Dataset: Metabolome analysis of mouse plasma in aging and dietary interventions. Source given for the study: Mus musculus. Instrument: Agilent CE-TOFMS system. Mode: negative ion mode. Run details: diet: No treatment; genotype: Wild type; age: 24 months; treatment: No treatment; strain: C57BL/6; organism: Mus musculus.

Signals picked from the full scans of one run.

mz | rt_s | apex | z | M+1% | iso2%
60.400 | 712 | 4.6e3 | - | - | -
118.374 | 712 | 2.0e3 | - | - | -
118.843 | 712 | 1.6e3 | - | - | -
194.988 | 714 | 3.0e3 | - | - | -
121.630 | 714 | 1.7e3 | - | - | -
60.754 | 715 | 2.9e3 | - | - | -
120.804 | 715 | 2.9e3 | - | - | -
121.676 | 715 | 1.5e3 | - | - | -
121.842 | 715 | 1.4e3 | - | - | -
61.637 | 716 | 1.7e3 | - | - | -
60.184 | 717 | 6.7e3 | - | - | -
144.995 | 717 | 2.8e3 | - | - | -
123.993 | 717 | 2.0e3 | - | - | -
120.312 | 718 | 4.9e3 | - | - | -
118.217 | 718 | 2.0e3 | - | - | -
61.399 | 718 | 1.9e3 | - | - | -
62.062 | 718 | 1.4e3 | - | - | -
106.021 | 719 | 1.8e3 | - | - | -
58.669 | 720 | 4.0e3 | - | - | -
117.971 | 720 | 1.4e3 | - | - | -
209.030 | 720 | 5.1e3 | - | - | -
91.035 | 720 | 2.0e3 | - | - | -
60.166 | 721 | 6.9e3 | - | - | -
120.217 | 721 | 6.6e3 | - | - | -
60.373 | 721 | 5.0e3 | - | - | -
92.313 | 721 | 3.4e3 | - | - | -
120.984 | 721 | 2.2e3 | - | - | -
152.063 | 721 | 1.8e3 | - | - | -
682.025 | 721 | 1.7e3 | - | - | -
118.564 | 722 | 1.8e3 | - | - | -
61.463 | 722 | 1.7e3 | - | - | -
61.883 | 722 | 1.4e3 | - | - | -
58.624 | 724 | 3.7e3 | - | - | -
94.991 | 724 | 2.1e3 | - | - | -
92.341 | 725 | 3.0e3 | - | - | -
61.372 | 725 | 1.8e3 | - | - | -
152.059 | 725 | 1.6e3 | - | - | -
120.172 | 726 | 7.1e3 | - | - | -
58.909 | 726 | 4.1e3 | - | - | -
134.043 | 726 | 2.8e3 | - | - | -
